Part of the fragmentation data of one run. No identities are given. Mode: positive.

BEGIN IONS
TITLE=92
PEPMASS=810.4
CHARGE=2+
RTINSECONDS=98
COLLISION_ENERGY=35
736.3 100
680.0 65
737.0 43
788.1 29
1164.5 23
666.0 19
1221.5 13
793.2 12
1065.5 12
1165.6 12
722.4 11
994.4 7
308.2 5
1222.5 5
723.0 4
793.9 4
1066.5 3
439.1 3
609.2 3
801.4 3
995.5 3
626.5 3
END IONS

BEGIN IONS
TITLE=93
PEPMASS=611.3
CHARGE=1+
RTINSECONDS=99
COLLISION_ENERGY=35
449.2 100
450.2 87
398.3 76
399.3 58
397.3 37
448.2 36
579.3 24
578.4 17
195.1 14
366.3 11
437.2 11
438.2 10
367.3 9
196.1 8
369.3 8
237.2 7
368.2 7
236.3 7
365.3 6
594.5 6
436.3 6
370.3 5
END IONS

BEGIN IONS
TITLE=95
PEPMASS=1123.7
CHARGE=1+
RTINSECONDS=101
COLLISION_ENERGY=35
1065.6 100
1105.6 25
994.6 8
1037.6 4
1095.6 3
1066.6 3
863.4 3
1061.7 2
898.6 2
948.6 1
END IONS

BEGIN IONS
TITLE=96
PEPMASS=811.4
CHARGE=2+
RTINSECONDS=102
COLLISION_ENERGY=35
736.8 100
680.3 51
737.6 32
788.4 20
1165.6 18
666.4 13
681.1 13
722.8 10
1164.7 9
1066.5 8
1222.6 8
794.0 7
723.5 7
789.2 6
793.4 6
1065.5 6
1166.6 6
802.2 4
728.6 4
667.0 3
995.5 3
1221.5 3
END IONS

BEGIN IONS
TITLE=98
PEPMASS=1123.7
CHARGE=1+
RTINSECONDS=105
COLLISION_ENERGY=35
1065.6 100
1105.6 23
994.6 7
1037.6 4
1066.6 3
1095.7 3
863.5 2
948.6 2
1061.6 2
898.6 2
1106.7 1
END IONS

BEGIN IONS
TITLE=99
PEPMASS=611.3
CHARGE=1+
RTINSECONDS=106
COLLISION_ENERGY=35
450.2 100
449.3 78
398.3 57
399.2 56
448.3 33
579.3 28
397.2 26
195.1 11
196.2 11
366.4 10
438.3 10
437.2 9
370.4 9
436.3 8
369.2 7
593.3 7
367.2 7
578.3 6
365.3 6
368.4 5
236.2 5
224.1 4
END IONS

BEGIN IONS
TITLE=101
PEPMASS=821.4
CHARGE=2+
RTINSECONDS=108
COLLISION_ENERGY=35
812.8 100
682.6 85
804.2 57
668.5 55
1226.5 50
739.0 45
813.6 43
1169.4 38
733.6 34
805.1 34
1246.6 32
725.1 31
1133.5 29
799.2 27
1227.6 26
677.1 26
1170.5 23
648.3 20
1247.6 18
1134.6 17
691.5 17
478.4 16
END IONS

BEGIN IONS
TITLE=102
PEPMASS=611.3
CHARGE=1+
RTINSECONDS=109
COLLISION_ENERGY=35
449.3 100
450.3 78
399.2 56
398.3 52
448.2 37
397.4 29
579.3 21
578.5 15
195.1 14
438.2 12
437.2 9
367.2 9
366.2 8
365.2 8
236.2 7
368.3 7
196.1 7
369.2 6
593.4 6
594.4 6
436.3 5
370.3 5
END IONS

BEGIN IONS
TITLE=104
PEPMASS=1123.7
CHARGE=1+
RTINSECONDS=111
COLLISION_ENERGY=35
1065.6 100
1105.6 25
994.6 8
1037.6 4
1066.6 4
1095.6 3
863.4 3
898.7 1
948.6 1
1061.7 1
END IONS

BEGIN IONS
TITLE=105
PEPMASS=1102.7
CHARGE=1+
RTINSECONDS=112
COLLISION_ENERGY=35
666.4 100
665.3 76
1084.7 62
486.3 35
648.4 34
1044.5 27
647.4 21
485.3 16
608.5 13
607.3 12
1084.0 12
892.5 11
487.4 10
504.2 9
633.4 8
971.7 8
970.8 7
893.6 7
514.4 7
339.1 6
1074.5 6
505.1 5
END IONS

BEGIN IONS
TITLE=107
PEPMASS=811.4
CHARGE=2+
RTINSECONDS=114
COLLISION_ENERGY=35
736.8 100
680.2 54
737.6 29
1165.5 19
788.3 18
722.7 16
681.0 15
666.2 13
1164.5 11
793.6 11
1066.5 8
1222.7 7
1166.6 6
789.0 6
802.0 6
723.5 6
1221.7 6
1065.5 5
727.7 5
666.9 4
794.5 4
995.5 3
END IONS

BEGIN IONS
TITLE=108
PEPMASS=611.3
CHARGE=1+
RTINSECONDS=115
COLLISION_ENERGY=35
450.2 100
449.2 84
398.3 54
399.3 52
397.2 33
579.2 19
448.2 16
195.2 13
438.3 11
367.2 10
369.2 9
366.2 9
593.3 7
578.3 7
437.3 7
196.2 6
337.4 6
370.2 6
365.3 6
436.4 6
368.2 5
236.2 4
END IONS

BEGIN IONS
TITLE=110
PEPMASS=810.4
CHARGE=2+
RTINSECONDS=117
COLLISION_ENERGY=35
736.5 100
680.0 52
1164.5 20
788.0 18
722.6 15
665.9 10
1065.4 8
1221.5 8
1165.5 7
727.7 7
793.5 7
994.5 5
666.5 5
1222.7 5
1066.5 4
308.2 2
792.8 2
456.2 2
801.6 2
1358.6 2
439.4 2
609.4 1
END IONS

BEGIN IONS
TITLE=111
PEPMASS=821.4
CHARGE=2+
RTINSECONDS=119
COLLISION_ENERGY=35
813.2 100
668.6 89
1226.6 75
682.4 72
739.1 67
804.5 61
1169.5 59
799.2 56
1133.5 55
1246.6 54
812.4 49
478.3 37
683.0 34
733.5 34
725.4 32
396.2 32
1227.6 32
724.8 31
1247.6 29
702.0 26
803.8 24
690.9 24
END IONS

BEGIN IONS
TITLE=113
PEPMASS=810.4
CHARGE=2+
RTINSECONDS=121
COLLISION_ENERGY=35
736.5 100
680.0 49
1164.5 22
722.6 19
788.1 17
666.1 13
1065.5 11
1221.6 10
1165.5 8
727.7 8
793.5 6
1222.6 4
792.8 4
994.4 4
1066.6 3
308.3 2
456.3 2
681.2 2
780.4 2
671.6 2
1358.7 1
801.5 1
END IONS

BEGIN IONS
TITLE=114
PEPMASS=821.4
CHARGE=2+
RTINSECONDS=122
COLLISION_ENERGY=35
812.7 100
682.2 67
1226.6 65
668.3 64
1246.6 57
804.3 56
1169.5 52
739.1 47
1133.6 40
677.1 38
733.7 37
691.0 36
799.2 35
1227.7 33
725.1 32
1170.5 26
693.6 24
683.0 23
1134.7 23
813.4 23
804.9 22
396.3 21
END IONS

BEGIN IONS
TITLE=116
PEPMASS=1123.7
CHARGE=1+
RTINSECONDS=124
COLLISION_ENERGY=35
1065.6 100
1105.7 25
994.6 7
1037.6 4
1066.7 3
1095.6 3
863.5 3
898.5 2
1061.6 2
948.6 1
END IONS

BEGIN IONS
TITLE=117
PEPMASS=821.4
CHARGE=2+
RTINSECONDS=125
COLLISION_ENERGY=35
812.8 100
682.6 86
804.2 48
1226.5 47
739.1 47
813.6 40
668.3 36
725.1 35
677.1 33
1169.5 33
1227.5 32
1246.5 31
1133.6 31
799.2 28
669.1 26
733.7 26
805.1 24
1170.6 19
691.1 19
702.2 19
648.4 18
660.0 18
END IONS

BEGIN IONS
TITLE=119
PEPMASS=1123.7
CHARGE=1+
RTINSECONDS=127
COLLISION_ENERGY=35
1065.6 100
1105.7 24
994.6 7
1037.7 4
1095.6 3
1066.7 3
863.5 2
898.6 2
1061.6 2
948.6 1
END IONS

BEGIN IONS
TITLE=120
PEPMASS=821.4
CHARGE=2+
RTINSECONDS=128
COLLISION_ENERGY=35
812.7 100
682.5 71
739.1 48
804.3 44
1226.5 43
813.6 39
1246.6 37
669.0 36
1133.6 34
805.1 33
1169.5 31
668.4 29
691.1 26
799.1 25
724.9 25
1170.5 22
1227.5 22
396.3 19
478.3 18
676.9 18
702.5 17
648.3 16
END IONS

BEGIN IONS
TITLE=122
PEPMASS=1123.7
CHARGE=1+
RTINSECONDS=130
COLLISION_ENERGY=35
1065.6 100
1105.6 25
994.6 7
1037.6 4
1066.6 4
1095.7 3
863.4 3
898.5 2
1106.7 1
948.6 1
1061.7 1
END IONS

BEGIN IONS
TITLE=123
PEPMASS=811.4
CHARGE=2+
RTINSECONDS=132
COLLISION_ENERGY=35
736.8 100
680.2 58
737.5 35
681.1 20
1165.6 19
723.0 17
788.3 14
666.2 12
794.1 10
1164.5 10
789.1 9
1166.6 7
1066.5 7
1222.6 7
995.5 6
1065.5 5
666.9 5
728.7 5
801.9 5
793.3 5
727.8 4
1221.6 4
END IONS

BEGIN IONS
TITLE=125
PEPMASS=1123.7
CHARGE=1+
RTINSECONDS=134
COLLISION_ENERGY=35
1065.6 100
1105.7 24
994.6 7
1037.6 4
1066.7 4
1095.6 3
863.4 2
1061.7 2
898.5 2
948.6 1
END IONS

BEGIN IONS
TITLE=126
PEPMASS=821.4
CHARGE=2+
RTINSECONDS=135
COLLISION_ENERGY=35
682.5 100
813.1 84
668.5 71
804.4 62
1169.4 52
812.4 49
1226.5 48
738.9 42
1133.5 40
1246.6 39
478.3 38
733.6 35
1170.5 28
690.9 28
648.3 27
1247.7 27
725.1 24
577.4 23
1227.6 20
1141.6 20
396.3 20
747.6 19
END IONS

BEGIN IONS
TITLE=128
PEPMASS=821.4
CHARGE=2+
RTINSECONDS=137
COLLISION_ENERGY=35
812.7 100
682.5 89
668.5 64
739.1 51
1226.5 46
1169.5 44
1246.6 41
804.2 38
1227.6 34
799.3 32
813.5 30
691.1 30
1133.6 29
478.3 28
804.9 26
702.1 25
1170.6 23
725.2 23
677.0 22
1247.7 22
733.6 21
1134.6 20
END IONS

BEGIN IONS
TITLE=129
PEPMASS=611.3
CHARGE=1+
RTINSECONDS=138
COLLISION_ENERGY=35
450.3 100
449.2 76
399.3 61
398.2 51
448.2 32
579.3 31
397.2 23
438.2 11
437.1 9
366.4 9
195.2 8
196.1 8
436.2 7
367.3 6
369.2 6
365.2 6
578.3 6
370.3 5
593.4 5
236.2 4
368.2 4
406.2 4
END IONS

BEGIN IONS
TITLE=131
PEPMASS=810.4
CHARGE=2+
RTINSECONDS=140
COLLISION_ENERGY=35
736.5 100
680.0 53
788.0 18
1164.5 15
665.9 10
722.3 8
1165.6 8
1221.5 8
1065.5 8
793.2 6
723.0 6
666.5 5
994.6 5
1222.6 4
727.6 4
728.4 4
793.9 3
1066.5 3
439.2 2
308.2 2
456.2 2
801.5 2
END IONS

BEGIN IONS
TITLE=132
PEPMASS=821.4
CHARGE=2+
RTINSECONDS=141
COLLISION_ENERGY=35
682.6 100
813.1 80
804.6 70
812.4 54
739.0 53
1169.5 52
1246.7 49
1226.5 49
668.3 47
1133.5 45
669.0 36
1227.7 32
1170.6 31
799.3 31
478.3 28
676.7 24
1247.7 23
396.2 22
648.3 22
724.9 21
803.8 20
733.4 20
END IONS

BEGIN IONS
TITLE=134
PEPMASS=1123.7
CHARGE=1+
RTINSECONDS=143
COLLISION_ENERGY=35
1065.6 100
1105.7 24
994.6 8
1095.6 4
1037.7 4
1066.6 4
863.5 3
898.5 2
1061.6 1
948.6 1
1106.6 1
END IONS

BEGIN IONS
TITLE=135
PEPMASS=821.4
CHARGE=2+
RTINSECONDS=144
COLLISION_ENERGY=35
812.8 100
804.2 57
668.6 51
1246.6 44
682.2 44
1169.5 43
1226.5 42
733.6 32
677.2 32
739.0 30
682.9 28
1133.6 26
691.2 25
478.2 25
725.2 24
1227.6 23
1247.6 23
799.0 20
1170.5 18
648.5 18
805.0 17
1134.6 14
END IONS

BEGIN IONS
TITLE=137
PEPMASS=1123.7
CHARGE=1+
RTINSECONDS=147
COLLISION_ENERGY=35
1065.6 100
1105.7 27
994.6 7
1066.7 5
1037.6 4
1095.7 4
863.4 2
1061.7 2
898.7 1
1106.7 1
948.6 1
END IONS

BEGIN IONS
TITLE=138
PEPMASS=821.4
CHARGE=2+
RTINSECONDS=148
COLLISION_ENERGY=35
682.5 100
812.4 73
804.2 71
813.1 61
1169.5 49
1246.7 48
733.7 47
725.2 47
1133.6 45
739.1 44
1226.6 44
668.4 43
478.3 30
1227.6 26
396.3 26
676.9 24
1170.6 24
1247.7 24
648.4 23
1070.4 23
798.9 22
1363.6 19
END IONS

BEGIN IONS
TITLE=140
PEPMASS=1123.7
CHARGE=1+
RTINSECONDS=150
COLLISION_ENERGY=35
1065.6 100
1105.7 24
994.6 8
1037.6 4
1095.6 4
1066.7 4
863.5 2
898.5 2
1061.7 2
948.6 1
END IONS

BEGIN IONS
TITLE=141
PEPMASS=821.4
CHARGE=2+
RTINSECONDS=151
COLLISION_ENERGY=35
812.7 100
804.1 66
682.4 56
668.4 50
1246.7 47
1226.5 45
1169.5 38
733.6 34
1133.4 33
738.8 33
677.0 31
1227.6 27
648.5 27
683.1 25
478.2 25
798.9 25
813.5 21
690.8 19
739.4 19
962.5 19
1070.5 18
660.1 17
END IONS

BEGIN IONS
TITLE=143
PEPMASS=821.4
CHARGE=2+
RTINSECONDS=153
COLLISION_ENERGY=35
682.5 100
813.1 96
804.3 74
668.4 69
1169.4 58
739.1 58
1246.6 55
812.4 52
1226.5 50
677.0 49
725.1 47
1133.6 45
691.0 34
1247.6 31
799.2 30
1070.5 29
1227.6 28
478.3 27
733.4 24
660.1 21
1170.4 20
648.5 20
END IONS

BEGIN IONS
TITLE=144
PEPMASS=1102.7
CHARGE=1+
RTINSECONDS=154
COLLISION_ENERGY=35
666.3 100
665.3 69
1084.6 40
648.4 23
647.3 20
485.3 16
486.3 16
1044.7 15
1044.0 9
607.4 7
893.3 6
487.4 6
892.5 6
339.1 5
633.4 5
988.7 4
372.4 4
876.3 4
608.3 4
504.4 4
860.2 4
638.4 4
END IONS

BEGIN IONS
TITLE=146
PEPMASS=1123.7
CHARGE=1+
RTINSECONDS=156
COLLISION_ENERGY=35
1065.6 100
1105.7 26
994.6 8
1066.6 4
1037.6 4
1095.7 3
863.5 3
898.6 2
1061.6 1
1106.7 1
948.6 1
END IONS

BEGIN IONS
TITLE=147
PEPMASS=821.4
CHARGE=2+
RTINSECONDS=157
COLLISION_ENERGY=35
682.5 100
812.7 95
804.6 78
1246.7 64
739.0 60
668.6 58
1226.5 53
1133.6 46
1169.5 39
725.0 37
478.3 35
1227.6 34
813.4 30
1170.5 27
676.9 24
733.4 24
803.9 24
798.9 23
1247.6 21
1070.5 20
577.4 18
701.9 18
END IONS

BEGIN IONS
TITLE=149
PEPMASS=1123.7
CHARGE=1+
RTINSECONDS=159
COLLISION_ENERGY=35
1065.6 100
1105.7 25
994.6 7
1037.6 4
1066.6 3
1095.6 3
863.4 2
898.5 2
1061.7 2
948.7 1
END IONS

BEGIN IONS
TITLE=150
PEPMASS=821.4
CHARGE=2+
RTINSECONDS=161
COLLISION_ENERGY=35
812.7 100
682.5 80
804.5 53
668.5 45
1133.6 43
1169.5 42
1246.6 42
1226.6 39
738.8 34
725.0 32
733.6 31
702.2 26
799.2 25
677.0 24
803.8 22
1227.5 21
1247.7 20
478.3 19
813.6 18
739.5 18
648.4 16
577.3 15
END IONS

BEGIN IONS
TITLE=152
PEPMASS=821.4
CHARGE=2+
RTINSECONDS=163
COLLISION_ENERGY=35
812.7 100
682.5 94
804.2 83
668.4 73
1226.6 67
739.1 54
1169.5 40
1133.6 38
799.2 37
1246.5 36
702.0 32
733.4 31
804.9 26
725.2 25
691.1 25
676.9 25
1247.6 23
478.3 23
1227.6 19
1070.5 19
421.3 19
577.5 19
END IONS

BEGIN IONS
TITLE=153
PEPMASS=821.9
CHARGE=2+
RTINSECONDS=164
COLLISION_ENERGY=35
812.7 100
682.5 84
668.5 57
739.0 46
804.3 41
1226.5 35
1246.6 35
813.5 32
1169.5 32
676.9 30
1227.5 29
1133.5 26
1247.7 23
693.7 21
691.0 21
725.2 20
1170.6 19
805.1 19
733.6 17
701.9 17
478.3 16
396.2 15
END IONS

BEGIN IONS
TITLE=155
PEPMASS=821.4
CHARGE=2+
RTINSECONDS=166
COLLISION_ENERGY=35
682.5 100
812.8 98
804.5 80
668.4 74
1226.6 73
738.8 47
1169.5 47
1246.5 44
733.6 42
799.1 40
1133.5 31
1170.5 30
1227.5 30
691.1 30
648.4 29
478.3 28
803.8 27
1134.5 20
701.8 20
676.8 20
1247.7 20
396.2 19
END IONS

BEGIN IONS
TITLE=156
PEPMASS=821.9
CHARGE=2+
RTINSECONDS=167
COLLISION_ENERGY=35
682.6 100
813.1 100
804.6 64
668.6 61
739.1 60
812.4 50
1133.6 46
1226.5 46
1246.6 43
1169.5 38
677.3 33
803.9 30
733.7 30
725.1 30
1227.4 28
1247.6 28
799.2 28
1170.6 20
478.4 20
690.8 19
691.6 19
962.5 19
END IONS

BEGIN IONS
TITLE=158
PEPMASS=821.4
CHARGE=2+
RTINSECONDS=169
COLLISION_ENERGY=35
804.2 100
682.5 100
813.0 96
668.5 83
1226.5 69
739.1 68
812.3 65
1246.6 61
1133.5 56
1169.5 56
691.1 52
799.2 51
702.1 42
733.5 38
676.8 36
725.2 34
1134.6 32
478.3 30
1247.5 29
1227.6 26
804.9 25
396.2 23
END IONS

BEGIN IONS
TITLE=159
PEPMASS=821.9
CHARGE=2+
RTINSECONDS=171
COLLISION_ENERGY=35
812.7 100
682.6 78
668.5 57
739.0 53
804.2 52
1226.5 39
813.5 36
805.0 34
1169.6 33
1133.6 30
1246.6 29
691.0 28
702.1 28
733.7 23
1227.4 23
725.1 21
1170.6 21
1363.7 17
962.4 17
1070.5 15
1134.5 15
1247.6 15
END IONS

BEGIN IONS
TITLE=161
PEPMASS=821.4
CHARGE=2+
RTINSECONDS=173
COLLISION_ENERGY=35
812.7 100
668.5 60
682.3 52
1169.5 50
1226.5 43
1133.6 39
1246.6 36
804.6 35
683.0 35
803.8 33
738.8 31
739.5 27
725.0 27
1170.6 23
478.3 23
799.1 23
691.0 22
733.5 22
791.7 20
1247.7 18
962.5 18
676.8 18
END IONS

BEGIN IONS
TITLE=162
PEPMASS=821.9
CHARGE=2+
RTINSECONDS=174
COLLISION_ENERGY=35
812.8 100
668.5 57
804.1 43
682.2 41
683.1 38
805.0 36
1246.5 33
1169.5 32
1226.5 31
813.5 28
1133.6 25
739.5 24
799.0 23
691.0 23
733.6 22
677.1 19
478.3 18
1247.6 18
725.7 18
1227.6 17
648.3 17
1170.5 17
END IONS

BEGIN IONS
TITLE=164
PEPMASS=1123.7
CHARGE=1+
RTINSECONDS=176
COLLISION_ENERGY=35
1065.6 100
1105.7 23
994.6 7
1095.6 4
1037.6 4
1066.7 3
863.5 3
898.6 2
948.7 1
1061.8 1
END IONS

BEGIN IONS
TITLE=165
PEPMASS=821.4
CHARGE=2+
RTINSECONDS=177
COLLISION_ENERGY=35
812.8 100
682.6 87
668.6 52
739.1 49
804.2 47
1226.5 35
1169.5 29
1133.4 28
1246.6 27
805.1 27
725.2 25
1170.5 25
799.2 25
813.6 24
1227.5 24
1134.6 23
691.0 22
677.0 22
1247.6 21
478.2 19
577.3 17
648.4 16
END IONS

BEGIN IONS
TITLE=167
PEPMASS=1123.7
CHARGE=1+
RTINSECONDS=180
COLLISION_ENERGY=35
1065.6 100
1105.6 23
994.6 7
1066.6 4
1037.6 4
1095.6 4
898.6 2
863.5 2
1061.7 2
1106.6 1
948.7 1
END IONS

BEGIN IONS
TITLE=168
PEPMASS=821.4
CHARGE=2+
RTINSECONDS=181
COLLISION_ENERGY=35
682.4 100
813.0 80
1226.5 67
1169.5 58
668.3 53
804.7 48
812.4 44
691.0 43
1246.7 43
804.0 37
1133.5 36
799.2 34
478.3 31
1134.5 29
733.7 29
1247.7 29
1170.6 26
676.7 26
738.8 25
725.2 24
1227.5 24
701.9 22
END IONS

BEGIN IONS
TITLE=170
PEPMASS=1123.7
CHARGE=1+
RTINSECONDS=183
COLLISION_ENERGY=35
1065.6 100
1105.7 25
994.6 8
1066.6 4
1037.6 4
1095.7 4
863.4 2
898.6 2
1061.7 2
948.8 1
END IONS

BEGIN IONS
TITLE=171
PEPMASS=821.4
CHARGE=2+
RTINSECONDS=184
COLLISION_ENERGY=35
813.2 100
682.5 83
804.6 70
668.5 62
812.4 56
1226.6 50
1169.4 42
739.0 41
1246.6 33
725.1 28
1133.6 28
733.6 26
799.2 23
1247.6 23
1227.6 23
691.0 22
478.3 21
676.9 21
1170.5 19
1134.6 18
577.3 17
673.9 16
END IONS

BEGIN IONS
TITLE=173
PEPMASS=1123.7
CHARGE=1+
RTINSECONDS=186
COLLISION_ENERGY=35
1065.6 100
1105.6 24
994.6 8
1066.6 4
1037.6 4
1095.6 3
863.5 3
898.6 2
1061.8 1
948.6 1
1106.7 1
END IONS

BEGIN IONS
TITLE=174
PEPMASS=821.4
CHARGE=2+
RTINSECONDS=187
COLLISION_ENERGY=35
812.7 100
682.6 61
668.6 37
1226.5 33
739.1 31
804.1 31
1169.5 29
1246.6 27
805.0 25
799.1 24
1133.5 24
677.1 22
1227.6 21
648.3 20
1247.6 18
1170.5 16
693.6 16
478.3 15
733.6 15
725.1 14
813.6 12
396.3 11
END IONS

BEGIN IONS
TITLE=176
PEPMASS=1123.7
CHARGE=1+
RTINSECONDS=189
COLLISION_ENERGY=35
1065.6 100
1105.7 25
994.6 8
1037.7 4
1095.7 4
1066.7 4
863.6 2
898.6 2
1061.7 2
948.7 1
END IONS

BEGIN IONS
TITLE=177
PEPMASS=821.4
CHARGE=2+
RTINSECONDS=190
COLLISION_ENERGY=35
812.8 100
682.5 66
804.6 58
668.5 51
813.6 37
739.1 35
1169.5 31
1133.5 28
1226.6 28
691.1 28
1246.6 27
1247.6 27
1227.6 26
733.6 25
725.2 23
677.1 21
799.2 18
669.5 18
1134.5 17
747.7 16
803.8 15
1170.6 14
END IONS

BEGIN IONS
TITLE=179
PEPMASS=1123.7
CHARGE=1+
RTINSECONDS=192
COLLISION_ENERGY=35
1065.6 100
1105.7 25
994.6 7
1037.7 4
1066.7 4
1095.6 3
863.5 3
1061.7 2
898.6 2
948.6 1
END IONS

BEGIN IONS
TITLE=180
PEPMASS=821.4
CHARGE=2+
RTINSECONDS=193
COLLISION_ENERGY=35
682.6 100
668.6 93
812.4 75
813.2 67
1133.5 62
1246.7 58
1226.5 57
804.5 56
1169.5 46
733.7 43
739.1 38
677.1 32
799.0 31
1227.7 29
478.3 28
725.3 27
1170.5 26
648.4 26
1070.4 21
962.5 20
1059.4 19
660.0 19
END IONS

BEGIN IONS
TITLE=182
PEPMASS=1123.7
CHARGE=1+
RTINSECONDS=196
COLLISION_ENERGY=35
1065.6 100
1105.6 24
994.6 8
1037.6 4
1066.6 3
1095.7 3
863.4 2
898.6 2
1061.8 1
948.6 1
END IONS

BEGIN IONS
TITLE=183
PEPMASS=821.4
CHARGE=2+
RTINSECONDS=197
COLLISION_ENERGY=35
813.0 100
1226.5 83
668.4 79
739.0 75
1246.6 70
682.4 69
804.7 62
1169.5 59
804.0 55
1133.6 50
812.4 49
677.0 41
725.1 40
690.9 39
733.6 33
1227.5 33
799.1 32
478.3 32
683.0 31
1247.7 30
693.5 27
1070.3 25
END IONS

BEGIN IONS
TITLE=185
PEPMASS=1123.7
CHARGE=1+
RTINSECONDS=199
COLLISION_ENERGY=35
1065.6 100
1105.7 25
994.6 8
1037.6 4
1066.6 4
1095.6 4
863.5 3
898.6 2
1061.8 1
948.7 1
1106.8 1
END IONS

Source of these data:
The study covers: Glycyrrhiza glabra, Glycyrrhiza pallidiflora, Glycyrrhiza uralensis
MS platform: LTQ-FT (Thermo Fisher Scientific)
Sample: organism: Glycyrrhiza uralensis; isolate: KDRI2022_SE34_GU0001; tissue: leaf
Study: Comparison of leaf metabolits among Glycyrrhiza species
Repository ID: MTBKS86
